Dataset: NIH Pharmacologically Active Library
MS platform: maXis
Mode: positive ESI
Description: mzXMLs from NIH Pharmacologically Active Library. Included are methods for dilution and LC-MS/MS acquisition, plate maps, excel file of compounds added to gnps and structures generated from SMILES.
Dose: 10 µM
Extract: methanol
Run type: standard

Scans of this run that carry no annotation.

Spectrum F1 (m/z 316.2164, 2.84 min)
strong (>30%): 83.945 105.072 106.022 109.067 111.971 115.033 116.102 121.102 123.077 123.117 127.059 132.968 140.980 149.054 151.070 153.063 156.189 159.073 160.065 197.085 202.104 207.044 207.081 209.064 211.078 212.065 216.124 217.120 223.082 224.051 224.092 239.066 281.134
medium (5-30%): 153.837 165.057 284.126

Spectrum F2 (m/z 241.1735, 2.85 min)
strong (>30%): 167.071 168.082 196.114
medium (5-30%): 91.056 96.103 101.945 108.109 112.085 117.056 118.868 119.855 122.993 124.144 140.053 148.971 158.105 160.139 165.095 166.895 169.084 177.010 181.084 181.932 182.002 182.886 194.090 194.110 195.109 197.074 197.119 222.877
weak (<5%): 126.967

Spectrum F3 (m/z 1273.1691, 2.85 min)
strong (>30%): 352.150
medium (5-30%): 133.980 271.786 279.196 319.880 338.863 353.163 370.149 605.730 703.033 805.411 823.564 945.971
weak (<5%): 348.850 353.777 1266.386

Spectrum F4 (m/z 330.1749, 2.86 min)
strong (>30%): 153.070 181.065 195.080 207.044 211.077 223.075 239.070 241.084 330.170
medium (5-30%): 137.061 151.078 152.064 165.070 167.084 168.057 179.088 180.059 182.070 187.076 196.049 196.086 198.066 199.072 208.047 209.060 212.082 213.091 224.047 224.078 225.088 235.075 240.075 242.100 245.118 255.101 281.116

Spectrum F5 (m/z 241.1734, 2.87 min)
strong (>30%): 167.074 168.080 196.111
medium (5-30%): 73.073 102.070 113.064 115.052 117.061 118.065 118.116 119.083 131.075 142.079 166.065 167.029 169.081 180.089 181.063 181.088 194.094 195.118 196.181 196.798 197.115 233.078
weak (<5%): 60.951 138.868 198.126

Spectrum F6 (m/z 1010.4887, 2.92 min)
strong (>30%): 352.150 353.156
medium (5-30%): 162.896 188.902 248.986 324.066 370.156 435.951 681.317 682.083
weak (<5%): 132.143 220.953 236.035 275.262 324.041 328.278 352.816 353.404 354.147 355.209 355.250 360.385 364.660 371.161 443.400 461.109 488.897 491.709 517.273 542.765 627.634 683.097 688.043 751.652 832.860 904.959

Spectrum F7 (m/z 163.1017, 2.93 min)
strong (>30%): 117.059 118.068 145.053 146.061 160.076
medium (5-30%): 74.029 92.969 101.055 103.053 108.082 112.942 116.051 119.070 122.097 130.066 137.026 142.929 143.074 144.045 156.042 158.061 159.078 160.037 161.044 161.077

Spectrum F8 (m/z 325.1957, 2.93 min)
strong (>30%): 114.091 117.061 122.093 134.096 162.974 170.055 172.077 173.088 174.049 174.112 180.089 180.113 181.068 183.072 186.094 198.039 198.075 198.093 199.088 210.098 227.128 228.122 239.075 247.096 251.111 253.134 267.332 268.163 279.156 296.177 297.201 307.188
medium (5-30%): 160.076 169.067 200.101 264.134

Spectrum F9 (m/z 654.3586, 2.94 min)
strong (>30%): 324.775 325.188
medium (5-30%): 152.107 191.022 196.014 202.082 279.156 291.870 297.182 301.206 307.175 318.692 323.124 325.727 326.185 330.167 338.061 338.775 351.002 385.839 476.835 504.273 514.754 518.808 520.941 564.219 585.616 616.619

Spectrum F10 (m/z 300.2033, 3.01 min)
strong (>30%): 99.043 101.028 102.095 115.043 116.057 116.105 123.115 140.142 143.096 145.052 172.075 180.873 185.089 197.102 202.105 203.113 216.121 228.119 229.130 245.146 283.180 285.062
medium (5-30%): 145.146 160.065 176.031 197.194 202.136 242.131 246.155

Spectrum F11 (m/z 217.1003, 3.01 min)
strong (>30%): 117.062 145.054 160.078
medium (5-30%): 113.995 115.054 116.044 123.115 132.081 133.938 146.063 161.046 161.079 166.012 169.010 172.080 174.974 184.932 188.074 190.088
weak (<5%): 156.164

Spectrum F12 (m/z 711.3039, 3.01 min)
strong (>30%): 306.166 325.193 326.196 369.100 372.105 387.110 388.108 389.106 405.123 407.118
medium (5-30%): 107.087 146.010 184.077 190.008 239.121 253.136 254.138 274.929 299.967 305.164 307.180 320.233 323.074 324.051 331.054 346.071 356.100 371.089 385.103 386.101 399.103 405.213 406.117 408.099 565.254 696.720

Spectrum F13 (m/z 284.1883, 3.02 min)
strong (>30%): 145.052 146.047
medium (5-30%): 52.080 54.997 95.090 99.046 101.025 102.093 103.099 106.029 115.088 116.107 123.122 143.095 147.058 148.991 162.074 163.091 173.094 183.120 184.102 202.107 202.215 202.246 203.107 208.920 214.107 226.921 227.134 245.145 245.166 252.965
weak (<5%): 95.019

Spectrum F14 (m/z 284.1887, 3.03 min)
strong (>30%): 102.091 145.051 202.104
medium (5-30%): 101.025 110.098 121.109 123.120 126.058 127.045 143.086 146.054 147.056 157.103 158.037 180.924 184.921 203.113 207.121 227.140 228.113 245.146 282.197

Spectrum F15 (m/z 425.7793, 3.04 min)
strong (>30%): 123.119 143.095 184.135 202.106 284.688 285.197
medium (5-30%): 71.067 102.094 124.126 127.043 142.091 145.052 157.113 162.119 167.037 167.163 180.950 194.909 197.038 197.136 199.170 203.116 212.036 233.030 238.088 245.151 253.035 266.178 284.182 296.204 324.222 327.230 330.048 367.246

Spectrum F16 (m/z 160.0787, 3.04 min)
strong (>30%): 117.057 118.066 160.076
medium (5-30%): 66.936 80.071 91.056 96.080 100.045 102.050 102.872 106.063 108.950 116.052 116.884 129.055 130.066 130.965 131.077 137.040 142.062 143.079 145.050 145.069 146.061 157.051 158.060

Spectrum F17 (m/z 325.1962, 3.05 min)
strong (>30%): 134.097 160.075 172.076 174.090 184.076 186.089 198.091 210.091 262.126 307.182
medium (5-30%): 110.096 124.114 143.075 143.094 147.073 158.061 161.095 162.098 166.123 170.061 173.082 175.063 182.063 185.078 187.101 189.078 199.095 202.082 225.104 236.109 250.121 251.117 264.136 278.159 279.150 308.185

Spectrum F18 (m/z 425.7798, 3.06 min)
strong (>30%): 184.130 202.109 228.134 245.146 327.230
medium (5-30%): 89.116 93.072 102.092 123.116 124.886 126.054 145.052 155.963 161.947 202.229 218.898 266.149 280.901 284.173 284.684 285.180 286.193 295.205 296.804 297.690 298.184 307.128 310.713 313.211 319.186 324.214 325.220 338.816 357.185 367.270 402.194

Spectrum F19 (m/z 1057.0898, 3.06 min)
strong (>30%): 136.073 140.959 181.226 365.109 418.799 543.976 567.827 575.431 637.420 676.947 719.803 739.712 784.737 895.643 900.510 901.041 944.003 949.586
medium (5-30%): 911.929 935.888 945.634 945.977 950.629

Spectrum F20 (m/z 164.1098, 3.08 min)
strong (>30%): 117.057 118.066 130.065 146.061 160.076
medium (5-30%): 44.911 52.918 85.995 91.065 94.066 107.074 110.098 116.055 118.043 128.053 129.059 132.043 141.056 142.057 144.897 145.049 147.065 149.049 151.955 156.072 158.059 159.071 161.077

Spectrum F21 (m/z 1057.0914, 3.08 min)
strong (>30%): 136.068 184.172 297.082 405.811 508.793 516.974 571.152 606.745 640.786 673.699 712.251 720.663 727.293 748.659 806.903 904.019 926.387 943.993 944.992 945.970 969.890
medium (5-30%): 506.753 517.015 517.101 612.135 670.861 743.750 762.687 805.665 822.708 855.982 944.129 963.843 1039.885

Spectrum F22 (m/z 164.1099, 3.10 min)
strong (>30%): 117.058 118.065 130.066 145.052 146.061 160.076
medium (5-30%): 110.097 116.051 128.050 131.071 132.045 144.045 147.064 158.060 159.069 161.081
weak (<5%): 90.046 91.053 93.068 94.065 95.073 96.082 108.080 109.085 119.067 129.055 133.054 138.126 141.060 142.062 143.075 148.038 148.068 149.047 156.073 161.049

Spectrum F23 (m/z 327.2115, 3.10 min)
strong (>30%): 110.095 116.107 160.076 172.076 173.083 184.077 186.091 189.079 196.077 198.090 214.083 227.118 253.137 266.151 280.169 281.166 309.194
medium (5-30%): 94.064 117.056 137.117 144.078 145.050 161.077 162.089 168.135 170.059 174.091 187.095 190.079 202.085 211.099 241.138 251.118 264.126 265.144 282.170

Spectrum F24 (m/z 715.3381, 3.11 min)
strong (>30%): 327.207 389.132 390.123 407.138
medium (5-30%): 54.996 94.002 160.028 172.069 188.033 198.093 237.744 242.962 253.133 288.916 297.744 306.061 322.048 325.181 327.249 332.065 333.074 334.062 359.079 359.230 360.083 377.975 389.829 391.115 392.124 394.452 405.125 408.148 409.137 486.747 498.515 715.336

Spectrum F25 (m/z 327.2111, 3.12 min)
strong (>30%): 110.095 116.107 131.074 160.077 170.066 172.075 185.072 186.091 226.126 251.119 253.132 281.164 309.196 310.193 310.201
medium (5-30%): 77.047 115.042 124.111 134.056 136.118 143.077 144.079 148.984 157.056 171.068 175.958 183.068 184.894 186.061 189.080 203.105 212.140 221.123 249.074 268.177 311.212

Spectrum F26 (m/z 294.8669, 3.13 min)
strong (>30%): 81.957 99.046 101.021 102.090 118.974 123.115 143.094 144.940 145.052 166.158 181.921 189.003 199.164 202.102 213.020
medium (5-30%): 132.991 141.059 194.102 195.931 254.910
weak (<5%): 115.025

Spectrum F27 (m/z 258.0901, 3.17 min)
strong (>30%): 113.997 129.021 131.018
medium (5-30%): 93.045 106.047 115.995 120.074 130.024 199.037 200.040 201.035 211.119 217.055
weak (<5%): 51.918 57.072 86.026 86.987 105.074 105.957 119.057 120.967 123.942 125.015 128.919 132.017 159.040 169.083 175.796 176.941 178.916 198.970 203.794 216.930

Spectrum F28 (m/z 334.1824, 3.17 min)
strong (>30%): 120.058 122.056 123.112
medium (5-30%): 101.889 105.904 114.140 121.059 123.055 131.072 146.070 179.023 199.032 215.090 224.905 226.187 249.030 258.078 289.976 290.203 291.058 305.870 307.330

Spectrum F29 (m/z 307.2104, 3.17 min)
strong (>30%): 102.090 115.038 116.109 123.117 145.051 159.061 202.103
medium (5-30%): 65.963 74.962 78.998 97.066 99.042 99.094 100.051 106.996 112.994 116.021 117.110 121.107 126.055 128.104 134.102 134.979 142.123 146.054 160.075 196.125 202.031 203.116 204.989 216.122 217.123 228.114 233.915 243.142 298.851

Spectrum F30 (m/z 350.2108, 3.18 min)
strong (>30%): 115.040 141.155 145.051 202.110 216.126
medium (5-30%): 80.994 99.043 102.090 104.082 109.096 110.098 123.116 125.075 126.056 127.081 139.056 143.089 146.053 159.065 162.071 166.119 174.049 184.129 203.096 204.949 209.133 227.137 232.996 237.137 239.090 253.922 264.991 285.187 324.208 342.249

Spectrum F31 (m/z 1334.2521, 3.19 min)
strong (>30%): 413.230 431.239 943.992
medium (5-30%): 120.857 178.185 207.100 367.871 395.227 397.260 412.865 413.301 413.743 414.234 414.395 415.235 416.728 421.879 432.250 432.832 433.805 454.249 457.708 458.935 497.818 518.776 548.707 592.024 624.502 709.518 842.924 903.282 938.590 943.816 944.969 945.009 1083.146

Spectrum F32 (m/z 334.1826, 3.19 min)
strong (>30%): 120.057 122.057
medium (5-30%): 49.953 93.070 95.093 104.044 115.039 117.868 121.058 121.100 123.118 127.041 129.021 131.022 136.891 136.931 137.080 145.045 146.071 148.072 149.076 153.068 167.073 170.060 174.977 199.043 227.062 255.911 265.072 271.173 276.843
weak (<5%): 137.101 169.072

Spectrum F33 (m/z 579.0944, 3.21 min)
strong (>30%): 205.083 217.053 222.107 320.987 321.998 338.025 348.021
medium (5-30%): 111.042 163.057 180.084 182.921 201.045 204.927 205.001 206.081 224.991 226.073 236.923 243.021 258.097 283.013 284.022 302.991 306.981 308.294 314.193 314.902 315.913 322.974 332.976 333.019 339.015 342.666 363.069 388.824 413.229

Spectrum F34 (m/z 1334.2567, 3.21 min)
strong (>30%): 413.230 943.991
medium (5-30%): 130.042 133.978 155.809 198.875 205.052 262.799 344.954 354.699 368.990 399.258 413.148 414.242 415.234 417.009 431.240 432.225 471.168 604.849 617.707 740.134 747.391 758.390 808.107 834.889 835.746 880.944 943.762 944.064 944.135 945.023 946.571 970.720 1035.167 1072.849

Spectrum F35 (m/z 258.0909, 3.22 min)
strong (>30%): 129.022 199.039
medium (5-30%): 113.999 115.995 119.061 130.023 131.019 189.054 200.042 201.036 211.122 217.050
weak (<5%): 91.053 120.068 171.044 173.058 212.124 219.048

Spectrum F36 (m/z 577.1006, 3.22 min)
strong (>30%): 185.119 199.038 205.082 222.111 349.136 432.455
medium (5-30%): 50.948 95.086 109.848 173.047 179.071 190.052 201.231 205.044 216.927 223.115 238.949 284.034 288.957 290.953 305.000 319.147 320.989 322.004 322.988 338.013 340.294 348.014 352.009 374.817 377.929 391.127 413.213 442.144 449.152 509.251

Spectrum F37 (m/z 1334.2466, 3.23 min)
strong (>30%): 413.229 414.239 431.236 944.005
medium (5-30%): 192.939 223.876 313.297 327.968 333.154 383.061 401.452 410.656 412.691 416.238 432.245 519.198 567.282 601.188 628.123 695.670 696.705 711.497 749.994 826.863 922.127 942.735 943.872 944.963 945.015 945.114 946.020 985.279 1005.775 1021.687 1045.637 1084.084

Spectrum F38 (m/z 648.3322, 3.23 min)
strong (>30%): 199.039 201.037 217.051 258.085 260.082
medium (5-30%): 61.988 88.992 120.892 122.042 129.017 130.079 156.953 164.166 166.864 171.042 173.061 186.780 190.055 191.171 198.255 198.839 200.043 205.078 229.130 246.924 258.865 259.084 261.093 371.955 410.995 417.846 438.861 481.178 541.000 555.230 602.512

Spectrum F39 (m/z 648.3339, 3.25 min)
strong (>30%): 199.039 201.033 217.048 258.086 260.085
medium (5-30%): 70.876 89.016 107.986 115.062 129.023 131.025 158.040 158.085 159.982 164.980 167.042 176.164 189.049 198.205 200.042 202.045 209.185 209.851 218.057 219.049 257.711 259.087 260.215 261.086 316.879 341.238 381.827 389.802 408.887 460.775 470.801

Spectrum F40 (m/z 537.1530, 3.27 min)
strong (>30%): 263.040 265.040 280.068
medium (5-30%): 72.927 129.018 137.080 142.946 153.070 195.162 199.046 212.860 219.063 223.037 233.769 246.774 255.135 256.861 262.993 264.713 264.991 266.037 281.065 281.178 282.065 283.076 309.224 337.217 354.875 376.985 411.088 419.830 479.146 510.766
weak (<5%): 204.904 264.043 264.205
